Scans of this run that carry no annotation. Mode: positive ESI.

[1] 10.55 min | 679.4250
strong (>30%): 83.056 135.084 264.174 295.213 355.150 373.317 380.219 418.290 419.341 420.171 433.241 462.284 465.283 509.351 561.328 591.385 602.467 619.456

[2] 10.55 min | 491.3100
strong (>30%): 102.067 123.120 125.108 152.084 193.082 213.116 222.184 263.163 319.233 329.280 349.245 430.379 431.296 432.321 446.293 451.241 452.009 474.363

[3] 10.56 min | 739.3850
strong (>30%): 739.387
medium (5-30%): 281.212 378.318 385.185 530.303 563.311 581.081
weak (<5%): 117.089 296.158 307.108 360.205 498.376 523.217 554.452 602.282 605.428 657.413 703.417

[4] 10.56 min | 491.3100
strong (>30%): 145.020 149.138 223.112 240.089 279.150 291.241 324.121 335.228 349.243 351.203 363.248 364.197 404.210 417.317 421.284 427.399 430.333 445.384

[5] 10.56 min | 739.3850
strong (>30%): 739.394
medium (5-30%): 341.665 416.200 559.061 695.374
weak (<5%): 168.000 238.178 309.193 312.159 337.168 423.273 461.819 495.331 531.236 592.798 639.412 641.497 699.255

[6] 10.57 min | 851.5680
strong (>30%): 197.106 222.036 296.278 353.084 381.235 491.351 517.344 567.310 648.302 667.286 673.310 679.454 682.480 738.339 770.933 787.428 816.563 843.709

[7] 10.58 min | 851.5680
strong (>30%): 851.575
medium (5-30%): 205.094 221.129 223.120 226.116 349.187 471.774 544.127 620.119 698.457 701.396 719.407 754.375 766.373 777.489 810.263 834.345 840.922

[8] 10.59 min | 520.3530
strong (>30%): 397.135 438.168 475.376
medium (5-30%): 137.027 139.010 203.061 247.252 262.232 339.068 399.159 433.285 438.156 459.373 459.396 460.259 460.326 463.792 479.278

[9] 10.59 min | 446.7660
strong (>30%): 105.037 125.098 135.123 143.106 175.077 232.072 313.187 317.171 332.008 346.242 363.110 365.206 388.292 401.345 403.313 406.281 407.250 429.307

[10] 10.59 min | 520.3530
strong (>30%): 155.036 166.067 180.089 281.063 327.059 327.221 339.056 349.275 373.265 385.179 397.126 397.146 430.151 438.159 439.196 440.163 476.044
medium (5-30%): 281.840

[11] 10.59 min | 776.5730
strong (>30%): 133.082 133.092 177.112 257.247 759.546 776.564
medium (5-30%): 73.067 89.059 89.065 111.115 117.094 178.122 265.166 301.275 302.277 348.183 606.404 760.571

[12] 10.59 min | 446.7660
strong (>30%): 199.121 226.959 278.832 289.050 351.192 364.292 385.174 387.295 388.249 388.295 389.264 390.275 407.176 407.300 430.326
medium (5-30%): 129.063 185.133 359.302

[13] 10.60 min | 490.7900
strong (>30%): 81.069 139.081 162.148 178.174 185.099 189.136 203.141 216.138 229.124 284.163 289.274 413.313 430.283 431.316 450.233 451.253 473.344 473.373

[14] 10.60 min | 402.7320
strong (>30%): 229.088 322.277 345.243 361.307 363.291 366.402 384.420
medium (5-30%): 102.066 107.084 122.064 134.067 135.118 149.139 165.099 165.168 299.270 361.210 386.143

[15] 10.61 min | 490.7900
strong (>30%): 72.083 95.088 125.088 137.105 149.143 163.114 190.166 305.098 337.064 350.998 403.282 431.269 432.317 433.224 449.286 451.234 451.302 473.314

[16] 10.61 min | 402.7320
strong (>30%): 70.035 121.107 159.135 193.027 274.200 278.102 288.170 306.175 321.323 345.225 345.249 362.285 363.184 363.212 366.402 366.411 366.425 375.842

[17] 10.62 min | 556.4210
strong (>30%): 89.061 89.068 133.087 133.093 371.222
medium (5-30%): 127.153 137.136 221.135 358.192 385.189 386.184 457.427 460.971 515.222 517.301 524.651 539.410 553.299

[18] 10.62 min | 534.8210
strong (>30%): 65.045 121.100 149.132 253.137 365.246 389.305 408.358 436.372 445.344 447.302 453.272 463.328 475.341 487.322 494.301 495.319 515.318 518.359

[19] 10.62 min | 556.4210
strong (>30%): 133.088 517.293
medium (5-30%): 89.068 102.067 121.099 138.093 177.121 233.922 267.183 340.309 359.281 398.260 438.291 489.276 499.348 516.289 517.239 517.318

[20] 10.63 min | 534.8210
strong (>30%): 225.177 278.214 281.053 311.294 313.319 335.225 385.188 387.079 410.357 437.796 443.756 458.270 475.346 476.292 495.303 516.345 520.814 534.820

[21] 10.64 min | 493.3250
strong (>30%): 97.102 135.116 159.111 165.167 223.134 242.939 261.158 269.235 293.169 337.209 348.298 362.939 363.257 406.380 415.310 433.341 436.286 439.716

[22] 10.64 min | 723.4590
strong (>30%): 723.468
medium (5-30%): 209.114 265.136 265.157 358.732 407.245 417.312 448.279 461.376 468.839 544.319 560.115 643.204 684.383 687.334 699.441 706.722 714.914

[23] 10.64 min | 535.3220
strong (>30%): 203.146 221.125 257.133 312.155 313.303 364.252 377.210 408.780 425.223 427.237 433.254 452.192 462.261 481.317 489.974 495.532 517.382
medium (5-30%): 102.093

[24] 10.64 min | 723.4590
strong (>30%): 723.450
medium (5-30%): 87.043 205.117 253.188 277.186 307.155 343.226 401.255 454.230 503.091 579.338 581.142 592.646 642.963 663.488 664.470 707.480 715.924

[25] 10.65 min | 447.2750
strong (>30%): 228.050 407.221 414.303 429.257 429.305 447.279
medium (5-30%): 109.107 123.083 163.068 223.112 237.113 249.183 252.154 283.201 365.110 388.286 388.372 407.246

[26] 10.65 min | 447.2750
strong (>30%): 122.041 135.120 168.148 171.112 175.141 176.079 259.102 265.085 291.143 303.212 305.293 347.180 391.142 404.321 404.335 406.297 407.186 408.313

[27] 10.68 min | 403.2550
strong (>30%): 84.088 129.019 149.067 185.085 249.186 317.180 319.242 323.156 337.241 343.255 385.277 385.339
medium (5-30%): 91.050 133.102 149.132 151.107 253.149 363.203

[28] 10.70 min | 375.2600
strong (>30%): 95.044 109.103 124.079 135.116 147.055 149.092 152.987 175.090 178.123 195.180 206.127 252.145 293.123 294.091 312.090 316.207 330.096 375.257

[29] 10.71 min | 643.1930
strong (>30%): 118.089 275.103 283.129 289.179 314.188 321.135 346.870 350.198 371.168 385.175 417.286 469.241 529.433 549.223 568.391 584.506 586.428 596.813

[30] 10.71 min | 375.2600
strong (>30%): 100.117 109.104 120.079 120.086 157.030 164.118 235.111 252.182 253.194 263.160 288.158 293.164 294.035 315.213 322.211 334.272 334.851 335.239

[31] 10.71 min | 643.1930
strong (>30%): 135.117 251.157 354.023 591.391
medium (5-30%): 134.097 140.073 330.208 345.199 395.214 401.201 422.320 526.844 549.329 563.774 586.100 608.410 626.313 626.429

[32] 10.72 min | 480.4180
strong (>30%): 82.067 110.061 128.070 319.194 398.366
medium (5-30%): 85.029 111.039 111.045 129.054 146.074 146.088 210.149 230.989 318.178 319.168 323.258 399.369 421.259

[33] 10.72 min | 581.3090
strong (>30%): 169.050 186.127 291.072 319.241 341.267 353.121 395.179 432.374 435.144 435.269 497.326 505.368 522.302 546.564 563.370
medium (5-30%): 219.029 324.157 468.173

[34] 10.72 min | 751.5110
strong (>30%): 751.514
medium (5-30%): 100.112 159.040 283.266 302.218 312.125 421.332 426.305 436.172 546.398 565.357 602.221 650.456 692.458 707.264 710.454 710.917 743.379

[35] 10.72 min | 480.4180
strong (>30%): 128.069 210.155 398.370
medium (5-30%): 82.065 82.069 110.058 110.069 111.049 146.078 151.115 199.121 235.179 237.120 319.179 398.239 399.369 423.155 435.296

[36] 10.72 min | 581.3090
strong (>30%): 435.270 581.317
medium (5-30%): 159.114 209.096 245.058 247.101 309.161 322.232 333.212 336.948 349.187 353.129 391.264 432.278 432.325 446.238 464.294 541.298

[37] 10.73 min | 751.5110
strong (>30%): 232.125 239.166 274.180 349.237 407.280 465.254 486.019 541.286 562.343 567.360 644.440 652.386 671.231 678.699 692.492 711.150 723.493 734.568

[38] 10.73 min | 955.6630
strong (>30%): 955.655
medium (5-30%): 473.281 612.004 633.122 715.693 788.452 855.966 915.006 915.389
weak (<5%): 330.199 383.207 537.761 579.330 611.341 726.058 870.700 871.949 914.952

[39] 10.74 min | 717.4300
strong (>30%): 193.090 393.294 396.325 401.120 418.346 462.430 465.148 473.358 516.373 573.423 575.516 633.968 654.583 656.354 660.646 661.304 688.349 709.928

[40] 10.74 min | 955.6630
strong (>30%): 955.659
medium (5-30%): 758.119 915.273
weak (<5%): 97.069 420.284 504.269 544.393 568.815 639.521 738.882 825.399 826.674 842.424 842.771 875.912 908.487 933.203 939.329

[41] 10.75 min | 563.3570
strong (>30%): 563.358
medium (5-30%): 123.081 133.110 378.271 404.287 441.802 518.386 522.319
weak (<5%): 127.115 137.065 267.196 291.185 341.391 378.089 387.278 475.803 493.222 544.278

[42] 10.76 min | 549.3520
strong (>30%): 549.351
medium (5-30%): 109.100 112.083 112.116 123.086 261.096 322.248 412.242 417.285 423.222 427.357 432.020 467.407 489.318 489.372 504.387 520.850 531.402

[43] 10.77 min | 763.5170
strong (>30%): 763.514
medium (5-30%): 221.109 319.158 401.161 408.751 445.258 461.818 505.144 505.355 549.234 593.376 604.380 676.974 677.341 694.721 704.392 714.860 755.973

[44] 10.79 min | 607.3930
strong (>30%): 607.390
medium (5-30%): 115.079 207.093 233.116 241.122 353.306 364.129 378.372 386.456 416.193 432.386 455.387 478.321 487.436 505.344 519.197 567.306 570.340

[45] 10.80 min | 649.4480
strong (>30%): 649.446
medium (5-30%): 103.046 144.011 223.096 257.231 265.191 335.196 345.242 347.269 350.315 420.698 439.338 469.203 502.416 516.305 615.268 626.849 632.231

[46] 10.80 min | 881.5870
strong (>30%): 881.580
medium (5-30%): 179.124 401.149 410.242 435.244 447.709 479.299 502.111 552.385 561.566 678.377 700.348 711.831 732.368 812.457 819.433 822.580 872.503

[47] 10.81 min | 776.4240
strong (>30%): 776.427
weak (<5%): 146.091 263.162 311.682 325.093 353.119 371.296 373.174 393.183 413.238 417.217 423.880 475.389 501.208 577.825 669.468 676.491 768.976

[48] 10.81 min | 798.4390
strong (>30%): 798.444
weak (<5%): 105.073 251.093 279.140 339.184 344.226 375.212 444.306 452.258 511.866 521.317 530.298 542.742 655.225 663.662 741.382 758.352 790.312

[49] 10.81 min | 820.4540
strong (>30%): 820.460
medium (5-30%): 492.341 530.947
weak (<5%): 213.122 251.201 273.213 283.259 306.152 308.159 392.211 422.098 480.178 541.794 607.286 677.361 739.861 763.341 797.428

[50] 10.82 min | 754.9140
strong (>30%): 754.919
weak (<5%): 79.056 133.093 135.083 147.050 155.103 200.117 219.146 243.132 385.185 503.308 568.295 602.365 646.472 691.583 695.497 720.484 741.131

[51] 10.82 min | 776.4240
strong (>30%): 776.431
weak (<5%): 386.173 465.185 507.783 566.842 577.208 638.122 645.418 647.422 649.458 657.368 695.414 709.417 709.613 714.104 749.855 753.754 769.973

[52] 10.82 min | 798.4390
strong (>30%): 798.437
weak (<5%): 103.048 105.071 131.074 200.108 225.150 253.139 311.301 354.173 385.175 411.361 415.262 436.167 463.255 527.522 569.994 698.996 749.282

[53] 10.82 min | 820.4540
strong (>30%): 820.456
weak (<5%): 209.110 371.148 385.166 401.226 406.272 465.309 493.209 507.344 552.626 563.315 746.293 748.497 773.500 782.450 803.270 803.436 812.423

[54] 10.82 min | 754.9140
strong (>30%): 754.919
weak (<5%): 87.049 238.118 379.245 404.967 408.222 477.293 549.319 568.287 583.398 614.997 623.875 706.866 709.362 713.366 715.350 715.369 747.118

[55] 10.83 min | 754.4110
strong (>30%): 754.418
weak (<5%): 223.124 285.132 288.138 355.190 503.256 505.908 537.295 570.927 573.465 586.020 591.419 630.388 642.071 673.114 688.336 714.955 734.088

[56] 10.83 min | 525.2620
strong (>30%): 81.067 123.048 141.090 199.153 207.066 219.211 261.249 270.149 331.174 341.178 357.105 385.279 386.205 401.136 452.273 461.400 464.430 508.288

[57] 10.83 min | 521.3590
strong (>30%): 440.158
medium (5-30%): 262.105 284.990 398.150 399.127 399.144 438.163 439.165 439.184 521.355
weak (<5%): 126.108 166.133 241.195 276.118 277.126 397.152 398.128 458.167

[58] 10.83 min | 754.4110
strong (>30%): 754.417
weak (<5%): 99.049 209.121 243.123 293.121 335.235 438.943 502.963 562.867 567.821 655.273 672.374 701.432 720.235 732.085 732.418

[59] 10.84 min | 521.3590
strong (>30%): 439.170 440.158
medium (5-30%): 335.268 397.127 398.136 399.134 438.170 439.152
weak (<5%): 275.125 317.175 357.087 385.181 400.139 422.170 440.414 441.158 459.419 481.345

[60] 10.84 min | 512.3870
strong (>30%): 133.083 178.119 308.274 330.714 390.235 399.015 434.288 473.277 480.323
medium (5-30%): 167.105 190.139 221.089 256.261 265.178 357.238 381.180 387.198 504.531

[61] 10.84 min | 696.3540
strong (>30%): 696.363
medium (5-30%): 336.153 674.343
weak (<5%): 106.075 177.121 184.069 239.096 349.281 449.785 453.215 468.712 489.400 525.255 573.646 581.121 640.911 679.544 683.274

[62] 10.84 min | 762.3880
strong (>30%): 133.089 155.100 334.046 385.188 401.151 415.223 471.010 513.325 531.199 558.517 567.400 572.207 608.303 645.254 645.352 701.419 720.495 745.369

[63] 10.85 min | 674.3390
strong (>30%): 105.068 133.086 133.091 135.086 177.111 223.099 401.240 443.169 555.311 652.338
medium (5-30%): 116.060 260.190 289.185 407.300 445.059 634.247 644.419 669.096

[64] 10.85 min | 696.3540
strong (>30%): 105.071 177.112 336.268 400.979 468.788 534.817 562.615 577.011 657.127 667.879 674.376 674.860
medium (5-30%): 101.095 151.073 157.129 161.124 530.946 600.843

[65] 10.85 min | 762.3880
strong (>30%): 762.398
medium (5-30%): 211.131 227.213 316.167 364.252 401.149 401.170 553.835 625.374 643.471 648.270 672.829 675.437 699.441 732.898 740.379 753.279 753.369

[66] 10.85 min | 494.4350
strong (>30%): 89.062 124.077 135.084 142.086 213.160 219.143 238.174 272.177 319.812 334.168 385.183 386.180 393.346 412.376 441.425 453.255 454.283 477.398

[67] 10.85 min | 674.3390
strong (>30%): 105.070 221.149 279.152 385.194 504.326 551.340 579.426 593.956 595.343 624.437 645.356 652.358 657.416 657.453
medium (5-30%): 123.073 329.192 341.206 655.311

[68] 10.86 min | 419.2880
strong (>30%): 123.121 131.089 143.083 149.112 150.021 177.093 216.071 218.098 227.084 227.150 307.186 345.201 345.354 357.324 359.251 373.310 379.230 401.311

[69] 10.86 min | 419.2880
strong (>30%): 69.060 123.117 127.083 128.073 133.102 163.155 199.968 223.107 252.983 256.087 291.196 306.154 332.263 339.031 340.259 373.277 383.232 401.200

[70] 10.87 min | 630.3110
strong (>30%): 77.041 105.071 105.080 133.085 164.925 177.107 269.158 275.138 280.191 385.182 386.182 453.281 496.682 551.324 577.326 591.195 600.331 608.300

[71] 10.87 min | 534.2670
strong (>30%): 105.075 139.086 259.133 352.357
medium (5-30%): 94.071 217.126 343.236 345.169 350.239 352.381 368.244 377.289 412.980 428.215 447.346 474.734 500.415 517.414

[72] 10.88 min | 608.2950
strong (>30%): 105.068 105.072 105.079 133.085 135.089 237.118 250.221 253.166 267.176 345.238 350.284 385.189 451.696 527.254 550.309 551.320 569.283 586.291

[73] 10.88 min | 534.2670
strong (>30%): 221.158 352.352 352.371 385.189 481.773
medium (5-30%): 203.107 206.862 221.220 333.659 361.278 385.203 452.163 461.340 470.393 474.922 482.267 495.307 524.290

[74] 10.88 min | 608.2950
strong (>30%): 79.054 89.061 103.051 105.069 133.087 247.235 299.140 320.095 373.331 386.352 449.367 454.722 493.238 521.098 530.548 531.347 549.313 578.305

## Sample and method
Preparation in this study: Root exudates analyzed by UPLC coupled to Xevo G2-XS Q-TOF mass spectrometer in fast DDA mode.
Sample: run type: pooled QC
Project: CoverCrop RootExudates LCMS/MS DDA
MassIVE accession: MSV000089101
